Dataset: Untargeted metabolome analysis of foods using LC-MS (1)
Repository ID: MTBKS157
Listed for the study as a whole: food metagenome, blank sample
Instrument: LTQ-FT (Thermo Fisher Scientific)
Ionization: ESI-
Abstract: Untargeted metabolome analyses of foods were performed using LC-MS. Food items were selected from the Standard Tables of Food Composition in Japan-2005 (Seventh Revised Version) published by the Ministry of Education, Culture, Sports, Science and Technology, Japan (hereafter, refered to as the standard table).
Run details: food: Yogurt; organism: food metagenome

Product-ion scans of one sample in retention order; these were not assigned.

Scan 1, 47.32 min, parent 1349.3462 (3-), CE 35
peak,m/z,relative abundance
1,1095.0483,58
2,1095.7607,40
3,1304.0769,94
4,1310.3103,104
5,1318.7972,263
6,1319.4554,221
7,1320.3110,122
8,1323.3055,84
9,1325.0229,1000
10,1329.0142,229
11,1335.0031,357

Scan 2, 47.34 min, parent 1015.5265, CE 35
peak,m/z,relative abundance
1,608.4612,43
2,638.4692,78
3,715.4547,172
4,985.5515,1000
5,997.5220,161

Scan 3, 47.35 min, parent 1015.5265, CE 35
peak,m/z,relative abundance
1,608.4948,61
2,638.4636,114
3,639.5149,45
4,698.4662,56
5,715.4524,301
6,716.4531,157
7,985.5676,1000
8,986.5709,877
9,997.5690,170
10,998.5479,189

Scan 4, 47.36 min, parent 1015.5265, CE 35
peak,m/z,relative abundance
1,638.4036,65
2,639.3712,48
3,699.4572,66
4,715.2858,60
5,716.4071,176
6,717.4486,140
7,986.5138,811
8,987.6232,1000
9,998.5762,132
10,999.5559,193

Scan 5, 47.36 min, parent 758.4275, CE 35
peak,m/z,relative abundance
1,599.4449,211
2,611.4696,73
3,629.5267,1000
4,710.6157,59
5,728.4896,448
6,740.5936,164

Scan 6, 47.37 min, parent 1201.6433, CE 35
peak,m/z,relative abundance
1,930.5493,94
2,1010.4993,308
3,1028.5544,76
4,1166.4113,44
5,1183.6063,1000

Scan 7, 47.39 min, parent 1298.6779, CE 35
peak,m/z,relative abundance
1,545.4081,56
2,721.3937,123
3,836.5352,93
4,1039.5527,98
5,1047.6526,136
6,1051.6078,44
7,1059.5853,49
8,1069.6272,83
9,1135.5251,74
10,1153.6497,1000
11,1165.5825,541
12,1183.6737,630
13,1268.7378,147
14,1280.5608,985

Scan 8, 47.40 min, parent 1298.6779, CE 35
peak,m/z,relative abundance
1,721.4330,138
2,836.5427,91
3,1047.5842,117
4,1048.6504,62
5,1153.6157,827
6,1154.6826,545
7,1165.6198,494
8,1166.7012,307
9,1183.6226,586
10,1184.6973,407
11,1268.6213,102
12,1269.6257,68
13,1280.5840,1000
14,1281.6263,576

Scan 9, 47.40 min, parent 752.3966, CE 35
peak,m/z,relative abundance
1,344.2996,344
2,345.3896,46
3,362.2319,733
4,406.3742,94
5,475.3856,88
6,492.5054,174
7,509.5626,42
8,553.3361,301
9,580.3704,58
10,624.5244,316
11,646.4144,50
12,708.5499,116
13,734.4482,1000
14,735.4809,567

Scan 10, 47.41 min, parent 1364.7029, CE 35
peak,m/z,relative abundance
1,1093.6499,121
2,1173.5344,375
3,1191.6926,50
4,1329.5640,63
5,1346.6462,1000
6,1347.8035,41

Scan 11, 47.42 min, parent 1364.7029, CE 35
peak,m/z,relative abundance
1,1093.5974,136
2,1094.7216,51
3,1173.5880,338
4,1174.6829,146
5,1191.6702,61
6,1322.6230,45
7,1329.6428,65
8,1346.6604,1000
9,1347.6652,566

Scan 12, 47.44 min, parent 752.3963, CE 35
peak,m/z,relative abundance
1,293.2769,56
2,344.2523,339
3,362.2396,705
4,406.3126,94
5,475.4570,63
6,492.5016,117
7,509.4658,72
8,553.4166,315
9,571.3953,55
10,624.4454,315
11,646.4249,46
12,708.5316,52
13,734.4956,1000
14,735.4724,548

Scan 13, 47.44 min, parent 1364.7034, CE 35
peak,m/z,relative abundance
1,1093.7102,130
2,1173.5498,392
3,1191.5992,61
4,1304.6320,48
5,1322.6187,44
6,1329.7279,57
7,1346.6511,1000
8,1347.7527,57

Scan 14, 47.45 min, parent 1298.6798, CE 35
peak,m/z,relative abundance
1,721.5072,113
2,829.4641,55
3,836.5158,79
4,1039.5691,61
5,1047.6926,96
6,1059.6483,45
7,1069.3813,68
8,1135.6731,55
9,1153.6550,1000
10,1165.7129,402
11,1183.5890,602
12,1268.7510,68
13,1280.5295,908

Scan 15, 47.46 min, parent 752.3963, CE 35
peak,m/z,relative abundance
1,344.2436,301
2,345.2748,158
3,362.2277,750
4,363.2890,207
5,406.2889,93
6,492.3989,100
7,493.4988,73
8,553.3912,224
9,554.5110,176
10,624.4810,270
11,625.5671,137
12,734.4584,662
13,735.4423,1000
14,736.4590,358

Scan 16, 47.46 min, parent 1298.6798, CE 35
peak,m/z,relative abundance
1,721.5712,130
2,836.6176,108
3,1039.5537,83
4,1047.5803,145
5,1048.6091,71
6,1153.5974,1000
7,1154.5900,617
8,1165.5535,418
9,1166.5929,376
10,1183.5889,761
11,1184.6903,380
12,1268.6086,87
13,1280.5309,982
14,1281.6425,610

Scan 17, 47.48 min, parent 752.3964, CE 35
peak,m/z,relative abundance
1,344.2213,252
2,345.2814,75
3,362.3362,749
4,406.2935,113
5,475.4753,76
6,492.4598,120
7,509.4835,50
8,553.4387,328
9,571.4293,53
10,624.4420,275
11,708.5056,64
12,734.4701,1000
13,735.5409,522

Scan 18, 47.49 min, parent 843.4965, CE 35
peak,m/z,relative abundance
1,257.1588,73
2,322.3749,46
3,354.3511,70
4,392.4637,78
5,449.3423,93
6,467.3978,1000
7,503.3945,203
8,520.3583,219
9,630.4893,96
10,633.5479,253
11,730.4982,65
12,825.5590,716

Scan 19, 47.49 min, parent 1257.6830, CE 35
peak,m/z,relative abundance
1,897.7046,48
2,1025.7050,136
3,1142.5887,55
4,1204.6685,74
5,1221.8495,156
6,1222.6693,658
7,1239.6584,1000
8,1240.6571,186

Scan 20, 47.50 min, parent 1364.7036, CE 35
peak,m/z,relative abundance
1,962.6440,41
2,1093.6379,116
3,1173.6014,386
4,1191.6509,75
5,1304.7181,42
6,1322.5925,44
7,1329.5906,54
8,1346.6338,1000
9,1347.6753,62

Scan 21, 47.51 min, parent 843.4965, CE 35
peak,m/z,relative abundance
1,257.2395,63
2,322.3673,63
3,339.3665,57
4,354.2503,72
5,449.3463,76
6,467.4351,1000
7,468.5286,193
8,503.3289,196
9,520.3535,167
10,630.3990,77
11,633.4504,251
12,634.4747,61
13,825.6003,541
14,826.5344,240

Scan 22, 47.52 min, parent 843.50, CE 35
peak,m/z,relative abundance
1,257.1367,62
2,339.3712,41
3,354.2812,72
4,392.2802,71
5,449.3397,108
6,467.3981,1000
7,503.3551,208
8,520.3901,242
9,630.5425,85
10,633.4443,294
11,730.5729,56
12,825.5528,663
13,826.6376,48

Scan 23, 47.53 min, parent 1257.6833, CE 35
peak,m/z,relative abundance
1,897.5280,62
2,1025.6755,125
3,1142.6707,53
4,1204.6371,82
5,1221.8527,186
6,1222.6299,709
7,1239.6421,1000
8,1240.7217,221

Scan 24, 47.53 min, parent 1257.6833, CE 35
peak,m/z,relative abundance
1,897.5277,44
2,1025.6052,110
3,1026.6792,48
4,1142.7222,62
5,1204.6035,52
6,1205.6096,57
7,1221.7229,101
8,1222.6846,747
9,1223.6267,301
10,1239.6416,1000
11,1240.6292,614
12,1241.7646,72

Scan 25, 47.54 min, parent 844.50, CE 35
peak,m/z,relative abundance
1,257.1279,52
2,339.3045,50
3,392.2748,75
4,449.3864,77
5,467.3826,1000
6,468.3362,215
7,503.3143,189
8,520.3460,206
9,521.4435,51
10,630.4750,109
11,633.4277,249
12,634.5296,77
13,825.5587,631
14,826.6492,327

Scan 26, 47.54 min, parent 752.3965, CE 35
peak,m/z,relative abundance
1,344.2286,308
2,345.3352,114
3,362.2463,799
4,363.3455,262
5,406.2838,86
6,492.4727,110
7,493.4071,90
8,553.4196,258
9,554.4749,152
10,624.3817,268
11,625.4980,200
12,734.4670,815
13,735.4655,1000
14,736.4199,333

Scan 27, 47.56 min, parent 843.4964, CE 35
peak,m/z,relative abundance
1,257.2882,77
2,322.4012,47
3,339.3986,51
4,354.3810,68
5,392.3062,76
6,449.3828,82
7,467.4122,1000
8,503.3385,228
9,520.3767,208
10,630.4827,125
11,633.5055,259
12,730.5306,55
13,825.5423,645
14,826.6623,44

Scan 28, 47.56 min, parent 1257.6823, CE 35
peak,m/z,relative abundance
1,897.6779,54
2,1025.6235,125
3,1142.7128,55
4,1204.6029,78
5,1221.8312,174
6,1222.6548,734
7,1239.6328,1000
8,1240.7424,208

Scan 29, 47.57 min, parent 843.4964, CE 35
peak,m/z,relative abundance
1,257.1721,49
2,354.3973,100
3,449.4648,81
4,450.4594,41
5,467.4010,1000
6,468.3509,190
7,503.3935,191
8,504.4948,61
9,520.3982,213
10,630.5690,108
11,633.3876,194
12,825.5641,497
13,826.5157,311

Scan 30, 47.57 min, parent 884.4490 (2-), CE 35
peak,m/z,relative abundance
1,555.6412,780
2,607.5593,518
3,711.4772,313
4,746.5174,420
5,754.1291,335
6,771.7418,394
7,801.7704,298
8,828.1838,406
9,832.0229,574
10,862.4033,1000
11,866.3805,911
12,1284.7905,343
13,1383.9613,827
14,1439.3322,298

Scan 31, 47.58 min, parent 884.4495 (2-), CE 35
peak,m/z,relative abundance
1,608.2236,115
2,656.5621,143
3,737.5165,313
4,754.8230,163
5,822.5510,214
6,825.9390,340
7,835.1931,1000

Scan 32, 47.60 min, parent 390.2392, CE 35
peak,m/z,relative abundance
1,130.0296,941
2,167.0789,338
3,243.1562,73
4,259.1776,1000
5,329.3381,119
6,346.4030,465

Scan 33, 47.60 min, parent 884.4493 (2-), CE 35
peak,m/z,relative abundance
1,682.7282,167
2,735.3120,285
3,754.3150,153
4,823.7359,483
5,866.4379,396
6,867.3697,1000
7,1276.8118,639

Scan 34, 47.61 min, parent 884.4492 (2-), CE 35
peak,m/z,relative abundance
1,607.4705,353
2,712.9567,1000
3,734.5245,222
4,770.5781,319
5,854.8880,510
6,1085.7412,663

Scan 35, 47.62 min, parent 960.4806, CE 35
peak,m/z,relative abundance
1,431.3466,418
2,528.4133,59
3,546.4004,99
4,656.5101,179
5,790.5111,94
6,841.4750,90
7,885.6109,117
8,898.6187,64
9,942.5350,1000

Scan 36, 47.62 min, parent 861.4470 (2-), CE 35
peak,m/z,relative abundance
1,539.3760,108
2,799.5380,73
3,831.5204,150
4,837.5524,293
5,843.5120,89
6,846.5069,1000
7,847.1512,94
8,852.4973,97
9,1153.5693,46
10,1165.7117,72
11,1183.6307,60

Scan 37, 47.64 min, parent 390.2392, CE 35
peak,m/z,relative abundance
1,130.0782,1000
2,164.0505,51
3,167.0388,323
4,243.2333,48
5,254.2169,96
6,259.2034,979
7,329.3134,86
8,346.3125,561

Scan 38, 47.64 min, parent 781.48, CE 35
peak,m/z,relative abundance
1,390.1963,1000
2,390.8076,105
3,685.0181,42
4,737.3651,84

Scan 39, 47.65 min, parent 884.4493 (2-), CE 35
peak,m/z,relative abundance
1,523.4495,465
2,581.9758,456
3,624.6063,163
4,654.5435,1000
5,657.4589,280
6,759.0455,748
7,796.5986,583
8,813.0365,413
9,814.0364,731
10,1113.8260,322

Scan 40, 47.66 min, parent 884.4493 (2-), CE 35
peak,m/z,relative abundance
1,602.3001,252
2,623.3887,240
3,746.5366,182
4,754.4568,1000
5,755.1001,159
6,814.4407,182
7,855.6815,299
8,861.9172,583
9,866.4481,113
10,867.6878,159
11,872.0798,492
12,1071.3462,333

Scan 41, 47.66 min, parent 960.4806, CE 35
peak,m/z,relative abundance
1,431.2726,402
2,528.2902,56
3,546.4846,111
4,656.5308,142
5,790.4930,91
6,841.6043,92
7,885.5019,88
8,898.4634,61
9,942.4668,1000

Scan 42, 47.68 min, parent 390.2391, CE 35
peak,m/z,relative abundance
1,130.0823,945
2,167.0467,279
3,243.2639,47
4,254.2266,95
5,259.1310,1000
6,328.2440,51
7,329.3335,97
8,346.3670,494

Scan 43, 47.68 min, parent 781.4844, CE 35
peak,m/z,relative abundance
1,331.0461,482
2,503.3821,646
3,589.5872,812
4,617.1445,844
5,636.7117,653
6,664.8331,211
7,725.5286,1000

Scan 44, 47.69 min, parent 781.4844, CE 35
peak,m/z,relative abundance
1,370.2084,86
2,390.3030,1000
3,391.3723,585
4,428.4116,42
5,498.4814,262
6,566.4769,117
7,654.7242,41

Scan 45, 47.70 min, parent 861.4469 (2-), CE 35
peak,m/z,relative abundance
1,539.3254,111
2,793.5309,48
3,799.5148,64
4,831.4722,160
5,837.6668,332
6,843.7361,117
7,846.6833,1000
8,852.5611,93
9,1153.5908,67
10,1165.6376,79
11,1183.6865,59

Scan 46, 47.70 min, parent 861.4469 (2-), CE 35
peak,m/z,relative abundance
1,539.3307,102
2,793.7068,47
3,831.7723,166
4,837.7416,216
5,843.7523,102
6,846.7123,1000
7,852.6089,154
8,1165.5897,47
9,1183.6023,58

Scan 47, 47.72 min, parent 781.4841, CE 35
peak,m/z,relative abundance
1,390.2682,1000
2,663.4063,40
3,709.4037,57

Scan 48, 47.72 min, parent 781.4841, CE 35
peak,m/z,relative abundance
1,390.2684,1000
2,391.3303,412
3,498.4625,76
4,499.7635,41
5,739.2251,40

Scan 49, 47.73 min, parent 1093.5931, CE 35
peak,m/z,relative abundance
1,517.3584,75
2,793.5280,369
3,817.4526,74
4,1006.5935,306
5,1031.6669,45
6,1063.6061,1000
7,1075.5837,172

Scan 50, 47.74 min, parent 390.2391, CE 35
peak,m/z,relative abundance
1,130.0247,1000
2,131.0657,68
3,167.0701,260
4,243.1758,67
5,254.1986,103
6,259.1453,854
7,260.1902,167
8,329.3118,71
9,346.3113,448
10,347.3792,136

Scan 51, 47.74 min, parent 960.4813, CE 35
peak,m/z,relative abundance
1,431.2723,401
2,530.5226,44
3,546.3873,111
4,656.4293,144
5,790.5034,59
6,841.5421,101
7,885.3804,93
8,898.5493,62
9,942.5436,1000

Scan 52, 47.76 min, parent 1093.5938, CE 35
peak,m/z,relative abundance
1,517.3896,64
2,793.5828,341
3,817.4629,81
4,1006.5616,346
5,1031.5585,59
6,1063.6116,1000
7,1075.5266,193

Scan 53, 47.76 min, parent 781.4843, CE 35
peak,m/z,relative abundance
1,390.3297,1000
2,391.3753,726
3,397.4130,166
4,498.3564,330
5,541.3026,49
6,566.8695,105
7,585.0138,96
8,694.8752,55
9,725.4278,58
10,747.2270,145
11,748.0226,44
12,760.9407,652

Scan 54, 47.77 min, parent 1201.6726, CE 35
peak,m/z,relative abundance
1,573.5212,72
2,741.4937,54
3,799.5590,45
4,967.6194,52
5,1171.6770,1000
6,1183.5984,121

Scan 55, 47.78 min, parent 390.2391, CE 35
peak,m/z,relative abundance
1,130.0097,1000
2,131.0107,78
3,167.0067,284
4,243.1962,75
5,254.2573,76
6,259.1493,988
7,260.1339,203
8,329.2932,85
9,346.3010,354
10,347.3906,127

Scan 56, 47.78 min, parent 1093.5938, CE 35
peak,m/z,relative abundance
1,502.4014,42
2,517.3582,86
3,793.5222,412
4,794.5257,208
5,817.5217,94
6,1006.6050,376
7,1007.6113,264
8,1031.5692,63
9,1032.6843,53
10,1063.6191,1000
11,1064.6204,688
12,1075.5687,211
13,1076.5529,153

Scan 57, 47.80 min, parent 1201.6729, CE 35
peak,m/z,relative abundance
1,573.4388,63
2,711.4432,45
3,741.4896,45
4,799.6193,44
5,967.5630,54
6,1171.6511,1000
7,1183.6781,123

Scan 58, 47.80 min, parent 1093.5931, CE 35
peak,m/z,relative abundance
1,502.3699,44
2,517.3340,53
3,793.4646,355
4,817.4906,88
5,1006.5874,334
6,1031.6169,66
7,1063.5641,1000
8,1075.5537,156

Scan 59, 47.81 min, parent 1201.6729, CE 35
peak,m/z,relative abundance
1,573.5158,79
2,711.4595,45
3,741.4313,56
4,799.6318,56
5,967.5867,72
6,1171.7124,1000
7,1172.6898,646
8,1183.6655,121
9,1184.6418,72

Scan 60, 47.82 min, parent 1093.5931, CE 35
peak,m/z,relative abundance
1,502.3837,44
2,517.3677,87
3,755.4848,42
4,793.5081,381
5,794.5612,162
6,817.4973,102
7,1006.5706,333
8,1007.6066,213
9,1031.6528,43
10,1032.6956,51
11,1063.6146,1000
12,1064.6964,659
13,1075.5737,209
14,1076.5659,97
